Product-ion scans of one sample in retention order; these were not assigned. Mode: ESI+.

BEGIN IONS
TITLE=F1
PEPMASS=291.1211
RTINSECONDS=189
105.034 9
145.049 11
160.992 16
179.002 44
197.013 55
202.109 15
215.023 100
216.028 10
273.169 18
291.122 54
END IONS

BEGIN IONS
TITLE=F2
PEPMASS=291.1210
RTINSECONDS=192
109.101 8
125.060 7
160.992 10
179.003 47
197.014 63
202.110 7
215.024 100
261.101 11
275.142 13
291.122 41
END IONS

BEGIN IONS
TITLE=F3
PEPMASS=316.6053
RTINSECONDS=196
98.976 42
105.034 39
128.986 27
149.061 100
159.081 37
167.071 50
187.075 39
204.078 22
219.102 23
249.113 70
END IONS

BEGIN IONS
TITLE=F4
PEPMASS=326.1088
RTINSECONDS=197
114.066 62
167.072 65
181.050 55
202.107 49
235.182 79
236.141 53
249.112 100
263.175 51
267.158 41
324.150 45
END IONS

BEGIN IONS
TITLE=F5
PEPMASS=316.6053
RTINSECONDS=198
98.975 11
105.034 32
145.050 11
149.060 100
150.064 9
159.082 9
167.069 12
211.073 12
245.071 9
249.113 11
END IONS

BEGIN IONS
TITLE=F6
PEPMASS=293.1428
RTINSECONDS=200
160.991 20
179.003 39
185.086 73
186.090 14
197.013 71
215.024 100
258.963 18
275.139 32
291.122 16
291.170 35
END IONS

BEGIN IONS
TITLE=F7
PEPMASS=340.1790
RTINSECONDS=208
105.034 53
167.071 38
181.050 100
193.135 37
221.130 43
233.071 38
251.081 47
337.671 65
338.170 38
340.179 50
END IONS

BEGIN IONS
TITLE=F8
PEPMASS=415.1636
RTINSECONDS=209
209.050 8
227.060 37
245.070 100
246.074 12
263.081 98
264.084 10
281.090 5
321.217 5
413.264 15
415.164 8
END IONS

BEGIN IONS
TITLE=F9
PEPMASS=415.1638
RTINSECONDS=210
189.044 5
209.049 9
227.060 38
245.070 100
246.073 12
263.081 97
264.084 11
281.091 5
413.263 5
415.164 7
END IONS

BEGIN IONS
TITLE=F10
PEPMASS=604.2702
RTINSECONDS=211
227.060 9
245.070 30
246.074 3
263.081 54
264.084 5
281.091 3
415.164 100
416.167 20
417.168 5
433.174 4
END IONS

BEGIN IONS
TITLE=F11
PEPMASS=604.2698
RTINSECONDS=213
227.060 11
245.070 37
246.073 3
263.081 74
264.084 7
281.092 4
415.164 100
416.167 20
417.168 4
433.174 5
END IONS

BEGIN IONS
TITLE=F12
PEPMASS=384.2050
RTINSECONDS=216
89.060 14
107.049 19
133.087 16
213.081 18
231.090 33
249.101 35
365.242 15
381.700 19
382.199 16
384.205 100
END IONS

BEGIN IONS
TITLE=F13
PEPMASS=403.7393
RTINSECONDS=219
89.060 76
105.034 59
133.086 100
149.061 44
177.113 43
215.024 43
233.077 68
251.080 48
267.055 41
285.065 55
END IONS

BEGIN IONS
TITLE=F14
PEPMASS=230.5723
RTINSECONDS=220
77.039 9
95.049 14
105.034 100
106.037 11
149.060 41
160.992 26
179.002 51
197.013 81
215.023 100
216.026 9
END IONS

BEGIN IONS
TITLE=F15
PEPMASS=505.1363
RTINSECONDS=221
179.002 21
197.013 36
215.023 49
249.044 15
267.054 71
285.065 98
286.068 14
295.049 100
296.052 15
313.060 81
END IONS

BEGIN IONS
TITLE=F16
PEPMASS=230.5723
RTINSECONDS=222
77.039 10
95.049 13
105.034 100
106.038 10
149.060 43
160.992 23
179.002 50
197.013 75
215.023 94
216.027 9
END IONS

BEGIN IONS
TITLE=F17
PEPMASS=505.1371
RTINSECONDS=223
179.002 21
197.013 36
215.023 51
249.044 15
267.055 75
285.065 98
286.068 14
295.049 100
296.052 15
313.059 80
END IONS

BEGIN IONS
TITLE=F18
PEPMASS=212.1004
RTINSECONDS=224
77.039 7
95.049 9
105.034 100
106.038 12
149.061 50
150.064 7
END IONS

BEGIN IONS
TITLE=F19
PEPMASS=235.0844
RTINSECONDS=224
105.035 30
106.043 4
119.083 4
151.122 9
163.029 7
181.038 4
197.010 8
215.025 10
219.015 5
233.080 100
END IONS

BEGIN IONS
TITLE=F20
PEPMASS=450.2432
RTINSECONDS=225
89.059 6
133.087 7
144.078 4
177.112 6
301.097 4
425.224 4
447.236 30
447.737 20
448.240 6
450.244 100
END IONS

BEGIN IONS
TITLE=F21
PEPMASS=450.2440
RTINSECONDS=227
233.078 44
247.085 35
289.106 26
301.095 100
433.220 30
433.259 32
447.209 29
447.244 50
448.235 41
450.243 68
END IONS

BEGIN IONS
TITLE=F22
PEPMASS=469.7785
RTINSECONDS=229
89.061 15
133.086 31
233.080 12
275.079 21
429.082 24
447.096 100
448.099 21
467.262 85
468.217 12
468.268 29
END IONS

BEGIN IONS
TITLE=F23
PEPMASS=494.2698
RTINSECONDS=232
89.060 8
133.085 9
144.078 3
177.113 5
233.080 4
491.263 15
491.764 10
492.271 6
492.312 5
494.271 100
END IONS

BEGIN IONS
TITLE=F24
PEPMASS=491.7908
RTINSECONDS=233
89.061 50
133.086 64
177.113 44
180.103 37
211.145 25
233.076 44
303.142 84
311.083 39
489.265 100
490.267 51
END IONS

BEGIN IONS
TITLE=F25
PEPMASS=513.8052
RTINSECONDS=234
89.060 59
133.087 100
144.078 36
177.114 53
290.212 26
308.226 47
318.170 30
511.255 25
511.282 26
511.328 31
END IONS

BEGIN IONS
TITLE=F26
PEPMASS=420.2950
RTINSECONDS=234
160.135 10
173.119 7
181.050 7
196.134 11
229.144 20
233.078 10
248.103 100
249.106 17
294.138 12
377.137 8
END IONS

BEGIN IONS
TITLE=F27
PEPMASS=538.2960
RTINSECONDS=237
89.060 6
133.087 10
144.077 5
177.113 6
233.079 5
337.106 5
535.290 14
535.792 8
536.289 7
538.296 100
END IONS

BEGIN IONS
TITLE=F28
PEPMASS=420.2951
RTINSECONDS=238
107.050 18
155.108 18
229.147 35
241.076 36
249.148 18
259.087 79
277.096 100
294.139 22
417.243 17
418.226 22
END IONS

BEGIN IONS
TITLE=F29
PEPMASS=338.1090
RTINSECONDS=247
215.023 28
224.060 19
290.215 39
318.208 63
319.237 29
321.251 24
335.183 18
336.149 19
336.217 100
338.109 27
END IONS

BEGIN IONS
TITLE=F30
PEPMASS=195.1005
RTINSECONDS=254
83.061 22
91.055 18
95.059 27
96.069 100
109.077 34
117.003 15
119.086 19
135.045 55
174.974 18
END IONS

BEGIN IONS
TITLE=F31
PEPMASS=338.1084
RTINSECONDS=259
290.212 26
303.245 7
319.238 12
320.239 4
321.256 18
322.258 6
335.184 40
336.186 100
336.250 4
338.108 4
END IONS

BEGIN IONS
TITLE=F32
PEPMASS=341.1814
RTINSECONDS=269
105.034 40
131.002 81
149.013 100
167.024 56
247.086 43
269.106 77
271.122 37
275.213 45
287.117 94
293.223 89
END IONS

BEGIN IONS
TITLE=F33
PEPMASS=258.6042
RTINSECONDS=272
95.049 6
105.034 100
106.038 10
160.992 21
163.076 32
179.003 39
197.013 61
198.016 6
215.024 80
216.027 7
END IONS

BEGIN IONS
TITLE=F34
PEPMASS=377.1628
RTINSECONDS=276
105.034 21
160.992 12
179.003 25
197.013 46
197.085 24
206.090 12
215.024 64
258.103 100
295.086 54
313.097 28
END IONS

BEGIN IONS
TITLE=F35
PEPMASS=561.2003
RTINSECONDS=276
179.003 12
197.013 22
215.024 31
295.087 48
313.097 47
314.101 7
323.082 100
324.084 17
341.091 68
342.094 13
END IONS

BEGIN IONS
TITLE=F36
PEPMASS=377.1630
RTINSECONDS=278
105.034 28
160.993 16
179.003 34
191.060 14
197.014 55
197.085 26
215.024 81
258.103 100
295.086 62
313.097 31
END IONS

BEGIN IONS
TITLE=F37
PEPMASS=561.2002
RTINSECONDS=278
179.003 14
197.014 23
215.023 35
295.087 46
313.096 52
314.100 9
323.082 100
324.085 18
341.091 71
342.095 11
END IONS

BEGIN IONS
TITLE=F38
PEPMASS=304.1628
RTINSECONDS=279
105.034 32
160.992 20
179.003 39
191.061 18
197.013 66
215.024 100
231.092 30
251.097 18
269.108 62
287.118 79
END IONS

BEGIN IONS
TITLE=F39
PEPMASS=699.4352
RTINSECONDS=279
269.108 3
287.118 4
351.187 4
367.210 3
369.196 46
370.200 10
387.207 100
388.210 20
389.210 3
699.435 14
END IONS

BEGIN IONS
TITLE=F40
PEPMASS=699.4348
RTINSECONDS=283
247.087 5
351.185 4
353.231 5
367.181 4
367.204 3
369.196 100
370.200 21
387.206 72
388.210 15
699.434 12
END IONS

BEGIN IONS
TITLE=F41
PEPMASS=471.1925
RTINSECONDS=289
160.109 12
227.061 16
233.080 30
245.072 43
261.112 100
262.115 14
263.083 55
301.098 55
319.109 17
471.191 64
END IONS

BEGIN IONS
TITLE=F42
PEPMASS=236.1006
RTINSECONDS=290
105.035 100
153.024 21
163.077 19
165.023 16
171.034 53
183.036 17
189.045 75
201.043 18
209.050 31
227.061 92
END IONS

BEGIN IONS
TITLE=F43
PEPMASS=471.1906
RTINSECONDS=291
227.060 29
233.080 23
245.070 79
261.111 100
262.113 14
263.082 96
301.098 75
302.100 14
319.108 31
471.192 95
END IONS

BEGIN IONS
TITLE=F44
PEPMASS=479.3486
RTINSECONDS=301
172.137 6
180.103 13
261.112 8
461.338 100
462.342 27
463.355 17
476.283 8
476.338 12
477.283 42
479.349 79
END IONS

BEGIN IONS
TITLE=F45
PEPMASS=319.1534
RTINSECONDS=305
81.071 4
125.098 3
197.012 4
197.116 20
215.025 5
261.112 4
277.267 5
303.245 5
305.261 23
319.153 100
END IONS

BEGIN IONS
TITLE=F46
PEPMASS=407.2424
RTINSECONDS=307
114.067 100
179.145 3
277.218 5
295.229 14
296.231 3
347.153 3
391.333 3
405.224 8
405.265 4
407.242 56
END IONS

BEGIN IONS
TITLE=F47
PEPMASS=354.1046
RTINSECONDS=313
125.098 44
137.094 34
179.005 37
197.014 43
215.025 57
267.056 39
351.214 55
352.184 33
352.220 53
354.105 100
END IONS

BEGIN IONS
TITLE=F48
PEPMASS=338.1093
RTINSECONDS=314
149.063 15
215.024 16
294.209 16
319.276 86
320.277 24
335.215 13
336.192 33
336.224 29
336.290 100
338.111 13
END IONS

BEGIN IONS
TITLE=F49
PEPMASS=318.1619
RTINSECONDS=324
105.035 18
120.081 15
149.062 14
150.065 13
177.000 18
180.104 100
184.093 11
206.049 24
224.061 60
242.070 60
END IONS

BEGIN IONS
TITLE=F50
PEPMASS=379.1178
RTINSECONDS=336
95.086 4
105.033 4
149.058 5
215.024 3
231.092 3
247.088 5
377.232 18
377.286 5
377.318 8
379.118 100
END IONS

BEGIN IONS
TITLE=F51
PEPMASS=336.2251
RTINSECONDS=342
105.035 16
135.118 12
189.045 13
195.102 14
197.012 13
215.023 21
245.072 13
247.090 17
334.211 19
336.224 100
END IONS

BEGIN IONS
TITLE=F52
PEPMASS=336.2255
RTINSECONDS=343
105.071 22
119.084 19
145.101 19
175.146 21
197.013 20
215.028 17
227.060 19
247.085 21
334.211 26
336.225 100
END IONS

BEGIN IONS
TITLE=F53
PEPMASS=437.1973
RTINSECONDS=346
296.261 2
303.125 3
325.275 1
351.189 2
353.201 2
369.199 2
371.213 2
434.257 1
435.273 13
437.197 100
END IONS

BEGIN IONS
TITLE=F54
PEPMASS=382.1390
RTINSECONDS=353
109.104 26
192.138 45
193.127 22
259.092 24
293.219 27
379.249 23
379.338 51
380.257 24
380.336 30
382.136 100
END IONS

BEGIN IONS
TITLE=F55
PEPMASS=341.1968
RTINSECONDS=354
91.058 8
105.035 28
119.087 8
163.079 15
245.074 7
269.139 12
285.131 15
317.169 11
339.301 9
341.197 100
END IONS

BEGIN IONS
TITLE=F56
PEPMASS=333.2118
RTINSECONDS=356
105.035 27
106.039 3
149.062 100
150.065 14
179.004 2
197.014 4
215.025 6
229.077 7
247.088 12
331.192 5
END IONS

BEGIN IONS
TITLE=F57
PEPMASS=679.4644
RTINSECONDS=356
337.108 44
363.125 11
365.139 32
365.199 8
365.233 14
366.143 8
367.212 20
619.227 18
677.446 11
679.464 100
END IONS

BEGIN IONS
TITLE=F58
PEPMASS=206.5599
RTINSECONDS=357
56.968 7
77.039 18
95.050 21
105.036 100
106.038 5
117.004 11
160.994 23
179.005 56
197.015 90
198.019 7
END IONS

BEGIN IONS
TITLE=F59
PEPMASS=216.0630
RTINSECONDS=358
77.039 11
95.050 19
105.036 100
106.040 4
117.004 10
147.985 3
160.993 29
179.004 61
184.008 4
197.014 98
END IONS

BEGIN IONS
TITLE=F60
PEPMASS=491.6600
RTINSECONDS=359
105.035 45
149.062 67
215.025 10
285.068 9
334.100 100
335.103 13
371.084 16
389.095 9
475.111 37
476.114 11
END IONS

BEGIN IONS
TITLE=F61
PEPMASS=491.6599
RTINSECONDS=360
105.035 45
149.062 68
197.015 9
215.026 10
334.100 100
335.104 13
371.085 15
389.095 9
475.111 37
476.115 10
END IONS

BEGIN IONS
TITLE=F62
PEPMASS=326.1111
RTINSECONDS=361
77.041 4
95.052 4
105.035 79
106.039 7
149.062 100
150.065 9
181.037 5
199.048 16
225.065 10
303.076 5
END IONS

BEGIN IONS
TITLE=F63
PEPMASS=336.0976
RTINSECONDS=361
105.035 100
106.038 12
149.062 93
150.065 25
151.067 8
160.994 14
179.004 30
197.015 48
215.025 64
285.068 8
END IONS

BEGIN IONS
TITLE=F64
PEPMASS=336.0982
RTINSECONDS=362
105.035 100
106.039 11
149.062 94
150.065 19
160.993 14
179.004 30
197.015 50
215.026 66
267.057 7
285.069 8
END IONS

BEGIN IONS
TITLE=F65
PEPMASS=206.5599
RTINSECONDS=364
77.039 18
84.962 7
95.051 17
105.036 100
117.004 14
160.993 31
179.004 62
184.008 6
197.014 92
198.019 5
END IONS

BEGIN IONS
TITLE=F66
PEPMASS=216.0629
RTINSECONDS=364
56.967 3
77.040 16
95.051 11
105.035 87
106.038 4
117.003 7
160.993 22
178.115 3
179.004 54
197.014 100
END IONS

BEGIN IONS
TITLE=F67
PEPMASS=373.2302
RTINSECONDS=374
105.035 23
149.062 100
150.064 7
231.060 4
249.069 9
355.217 5
371.193 5
371.245 6
371.282 27
373.225 8
END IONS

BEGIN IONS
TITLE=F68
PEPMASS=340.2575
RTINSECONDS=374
95.050 7
105.034 6
107.085 5
163.077 17
195.141 5
247.089 5
313.174 5
338.113 100
338.241 7
340.257 11
END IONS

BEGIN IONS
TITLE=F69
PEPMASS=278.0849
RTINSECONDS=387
95.050 17
95.088 16
105.036 100
149.062 37
160.994 18
163.031 24
179.004 53
181.040 19
197.015 62
215.026 77
END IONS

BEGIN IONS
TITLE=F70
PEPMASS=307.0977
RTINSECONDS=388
91.055 11
105.035 22
109.031 8
163.078 30
165.093 100
179.107 21
192.139 11
193.125 8
215.024 10
288.197 18
END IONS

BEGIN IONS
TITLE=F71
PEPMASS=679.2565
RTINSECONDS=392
317.184 4
335.194 20
337.109 100
338.113 20
353.204 16
365.141 60
366.144 16
659.332 11
660.335 4
677.342 9
END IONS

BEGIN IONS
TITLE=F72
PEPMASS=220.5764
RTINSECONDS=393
77.041 6
95.050 14
105.036 68
160.994 22
179.005 38
197.016 64
198.018 6
215.026 100
216.031 7
217.079 9
END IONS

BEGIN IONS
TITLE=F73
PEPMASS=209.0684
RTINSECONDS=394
67.055 10
81.072 12
95.051 15
105.036 100
149.062 30
179.006 27
185.050 15
197.015 56
199.068 25
203.063 12
END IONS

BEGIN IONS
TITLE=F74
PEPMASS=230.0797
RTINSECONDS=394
77.040 12
95.051 12
105.036 77
106.039 4
117.003 6
160.994 23
179.005 49
197.015 85
215.026 100
216.031 5
END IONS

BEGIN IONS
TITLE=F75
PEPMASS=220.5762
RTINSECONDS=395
77.039 8
95.052 11
105.036 70
117.004 7
160.994 21
179.005 47
197.015 69
215.027 100
216.029 8
217.077 7
END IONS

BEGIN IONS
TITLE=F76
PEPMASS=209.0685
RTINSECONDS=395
77.039 10
95.051 20
105.036 100
117.003 11
149.062 25
160.994 16
179.004 41
197.014 70
199.069 13
203.065 18
END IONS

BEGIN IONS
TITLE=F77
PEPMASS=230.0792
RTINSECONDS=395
77.040 6
95.051 8
105.036 67
117.002 4
160.994 21
179.005 45
197.015 81
198.019 3
215.026 100
216.028 5
END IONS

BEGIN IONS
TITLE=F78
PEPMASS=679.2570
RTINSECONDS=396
335.193 13
337.109 100
338.113 22
353.204 10
365.140 62
366.144 14
659.331 7
676.409 4
676.910 3
677.343 6
END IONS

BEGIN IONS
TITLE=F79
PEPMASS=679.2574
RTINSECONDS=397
335.194 3
337.109 100
338.112 21
339.116 2
353.205 3
365.140 59
366.144 14
676.408 5
676.911 4
677.412 2
END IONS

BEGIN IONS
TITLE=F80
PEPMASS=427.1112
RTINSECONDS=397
105.035 100
163.080 42
179.005 22
197.016 43
215.027 62
355.220 15
365.141 42
419.182 49
425.218 15
427.113 47
END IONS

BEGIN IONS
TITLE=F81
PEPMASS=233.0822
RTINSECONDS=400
77.041 10
95.051 10
105.036 71
106.041 5
160.995 22
179.005 51
197.016 70
198.019 11
215.026 100
216.031 9
END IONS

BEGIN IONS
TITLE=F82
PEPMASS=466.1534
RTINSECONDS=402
105.035 100
149.063 32
163.031 28
163.078 39
197.017 35
215.025 48
285.070 24
295.079 82
311.047 28
427.110 40
END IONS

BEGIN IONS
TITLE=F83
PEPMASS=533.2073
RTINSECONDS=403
105.035 94
163.078 100
215.027 13
301.115 31
362.134 82
381.106 16
399.117 49
503.144 92
504.148 29
521.154 27
END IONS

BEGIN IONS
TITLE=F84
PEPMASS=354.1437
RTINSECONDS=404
77.041 4
95.052 5
105.035 100
106.038 8
163.078 36
181.039 9
199.048 11
277.221 4
303.078 6
343.110 5
END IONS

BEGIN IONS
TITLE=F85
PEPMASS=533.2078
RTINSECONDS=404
105.036 93
163.078 100
301.114 30
362.133 81
381.107 17
399.117 52
400.121 13
503.144 96
504.147 32
521.155 28
END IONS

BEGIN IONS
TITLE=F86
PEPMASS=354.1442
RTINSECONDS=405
95.051 5
105.036 100
106.038 8
151.115 6
163.079 38
164.083 5
181.039 4
199.049 8
277.221 4
303.075 6
END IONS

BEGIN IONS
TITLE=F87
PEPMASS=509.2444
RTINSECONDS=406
105.036 93
163.079 100
215.027 18
301.114 33
362.134 75
381.107 17
399.118 63
400.121 13
503.145 92
504.149 30
END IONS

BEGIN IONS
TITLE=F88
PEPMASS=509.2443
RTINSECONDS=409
105.036 87
163.079 100
215.027 17
301.114 35
362.133 87
381.106 15
399.117 60
400.121 16
503.144 96
504.147 32
END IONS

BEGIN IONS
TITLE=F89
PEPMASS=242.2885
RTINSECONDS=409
77.040 6
105.036 85
106.040 11
117.002 7
160.994 21
179.006 46
197.016 80
198.020 7
215.027 100
216.031 8
END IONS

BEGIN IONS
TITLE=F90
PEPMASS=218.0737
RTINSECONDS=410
77.041 13
95.051 16
105.036 100
117.003 7
160.993 23
179.005 41
193.041 9
197.016 66
215.025 76
216.029 9
END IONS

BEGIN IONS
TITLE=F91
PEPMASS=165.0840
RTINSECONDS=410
77.040 24
95.051 24
96.055 2
105.037 100
106.041 8
END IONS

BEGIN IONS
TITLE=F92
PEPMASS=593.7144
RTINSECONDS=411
89.063 65
133.091 100
144.083 43
166.096 39
177.119 55
247.215 57
407.217 53
451.246 59
495.272 37
591.426 46
END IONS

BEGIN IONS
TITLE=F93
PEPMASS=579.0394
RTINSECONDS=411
89.063 57
133.091 100
144.082 44
166.097 32
177.119 54
247.215 55
291.243 32
407.217 53
451.246 53
495.273 32
END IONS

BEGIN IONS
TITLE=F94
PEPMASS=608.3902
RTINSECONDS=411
89.063 14
133.091 24
144.083 14
177.119 13
247.214 14
317.221 21
407.219 11
451.244 14
605.442 100
606.446 37
END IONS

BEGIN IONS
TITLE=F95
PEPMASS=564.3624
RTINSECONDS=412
89.063 14
133.091 20
177.119 14
247.215 14
407.217 12
451.245 14
561.415 100
561.506 63
562.418 40
562.508 30
END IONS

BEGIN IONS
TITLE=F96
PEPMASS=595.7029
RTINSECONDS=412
89.063 10
133.091 19
144.083 10
177.119 12
247.215 11
451.245 11
593.363 35
593.697 31
594.031 16
595.703 100
END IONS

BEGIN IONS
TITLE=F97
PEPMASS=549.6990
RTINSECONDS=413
89.065 76
121.072 41
133.094 100
144.086 38
177.123 65
247.220 57
407.227 63
451.255 67
495.285 47
547.407 47
END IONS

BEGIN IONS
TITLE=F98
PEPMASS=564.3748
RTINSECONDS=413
89.066 10
133.095 15
177.123 9
247.220 9
407.227 9
451.254 9
561.428 100
561.519 43
562.431 37
562.522 21
END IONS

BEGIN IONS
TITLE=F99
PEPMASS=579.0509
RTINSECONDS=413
89.065 60
133.094 100
144.086 41
166.101 38
177.122 54
247.220 54
291.249 31
407.227 54
451.255 55
495.283 39
END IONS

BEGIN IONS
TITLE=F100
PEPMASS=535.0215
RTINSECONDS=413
89.065 77
121.072 49
133.094 100
144.086 45
177.123 58
247.220 64
337.223 42
407.226 56
451.255 59
495.283 47
END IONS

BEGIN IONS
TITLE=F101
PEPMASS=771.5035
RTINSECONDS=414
89.065 4
133.094 8
144.086 5
177.123 5
247.220 6
291.249 5
768.496 5
769.005 5
769.518 4
771.503 100
END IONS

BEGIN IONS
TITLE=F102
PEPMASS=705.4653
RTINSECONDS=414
133.095 6
144.087 4
177.124 4
247.222 5
291.251 4
365.159 5
451.257 4
702.455 6
702.960 5
705.465 100
END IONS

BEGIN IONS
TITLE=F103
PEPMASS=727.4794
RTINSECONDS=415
89.066 3
133.095 7
144.087 4
177.124 4
247.222 6
291.251 4
451.258 4
724.470 6
724.976 5
727.480 100
END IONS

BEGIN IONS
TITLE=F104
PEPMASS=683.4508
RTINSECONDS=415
89.065 3
133.095 7
144.087 3
177.125 4
247.222 5
291.251 4
451.258 3
680.442 7
680.944 5
683.451 100
END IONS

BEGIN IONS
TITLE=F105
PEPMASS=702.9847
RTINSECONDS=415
89.066 49
121.073 27
133.095 100
144.087 38
166.102 30
177.124 55
247.222 69
291.251 63
407.228 29
451.258 33
END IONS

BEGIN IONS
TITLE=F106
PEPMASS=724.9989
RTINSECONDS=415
89.066 49
121.073 24
133.095 100
144.087 37
166.102 31
177.124 57
247.222 72
291.250 56
407.229 28
451.258 32
END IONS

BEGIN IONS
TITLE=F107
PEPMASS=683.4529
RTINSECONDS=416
89.066 4
133.095 6
144.088 3
177.125 4
247.223 5
291.251 3
451.259 4
680.444 7
680.947 5
683.453 100
END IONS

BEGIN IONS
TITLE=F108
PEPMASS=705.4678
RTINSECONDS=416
133.095 6
144.087 4
166.102 3
177.124 4
247.223 5
291.252 3
451.259 3
702.457 6
702.961 5
705.467 100
END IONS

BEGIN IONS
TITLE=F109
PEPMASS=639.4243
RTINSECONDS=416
89.066 3
133.095 5
144.087 3
177.125 3
247.222 5
451.260 3
636.415 9
636.916 6
637.419 3
639.423 100
END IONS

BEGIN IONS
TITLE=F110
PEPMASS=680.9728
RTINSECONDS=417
89.066 51
133.095 100
144.087 35
166.102 30
177.125 58
247.223 74
291.252 53
365.160 33
407.229 32
451.259 36
END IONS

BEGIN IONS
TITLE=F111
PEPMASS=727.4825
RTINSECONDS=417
89.066 4
133.095 7
144.088 5
177.125 4
247.223 5
291.252 4
407.229 4
724.474 6
724.977 5
727.482 100
END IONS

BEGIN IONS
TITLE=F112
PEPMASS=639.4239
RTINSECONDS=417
89.066 4
133.095 5
144.087 3
177.124 3
247.223 5
451.259 3
636.415 8
636.917 6
637.419 3
639.424 100
END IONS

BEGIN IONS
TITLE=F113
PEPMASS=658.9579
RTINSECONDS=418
89.066 54
121.073 31
133.095 100
144.087 38
166.103 31
177.125 63
247.223 77
291.251 58
407.230 33
451.259 35
END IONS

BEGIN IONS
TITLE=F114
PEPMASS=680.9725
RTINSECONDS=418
89.066 55
133.095 100
144.087 36
177.125 54
247.223 76
291.251 55
365.159 50
407.231 30
451.260 36
677.488 35
END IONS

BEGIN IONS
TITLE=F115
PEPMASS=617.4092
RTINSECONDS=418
89.066 3
133.095 4
144.087 3
177.124 3
247.222 4
451.260 3
614.400 8
614.902 6
615.404 3
617.409 100
END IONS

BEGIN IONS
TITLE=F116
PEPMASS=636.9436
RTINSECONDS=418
89.066 68
133.095 100
144.087 41
166.102 37
177.125 66
247.223 89
291.251 55
407.231 38
451.260 42
633.458 51
END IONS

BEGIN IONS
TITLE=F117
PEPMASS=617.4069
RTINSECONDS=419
89.066 3
133.095 4
144.087 2
247.222 3
407.229 2
451.256 3
614.398 7
614.899 5
615.402 3
617.407 100
END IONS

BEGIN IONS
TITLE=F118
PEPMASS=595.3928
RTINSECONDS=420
89.065 3
133.095 4
177.123 3
247.222 3
407.229 2
451.257 2
592.384 9
592.886 6
593.388 3
595.392 100
END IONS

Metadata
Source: Homo sapiens
Mass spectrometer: impact
Material: Urine
Method: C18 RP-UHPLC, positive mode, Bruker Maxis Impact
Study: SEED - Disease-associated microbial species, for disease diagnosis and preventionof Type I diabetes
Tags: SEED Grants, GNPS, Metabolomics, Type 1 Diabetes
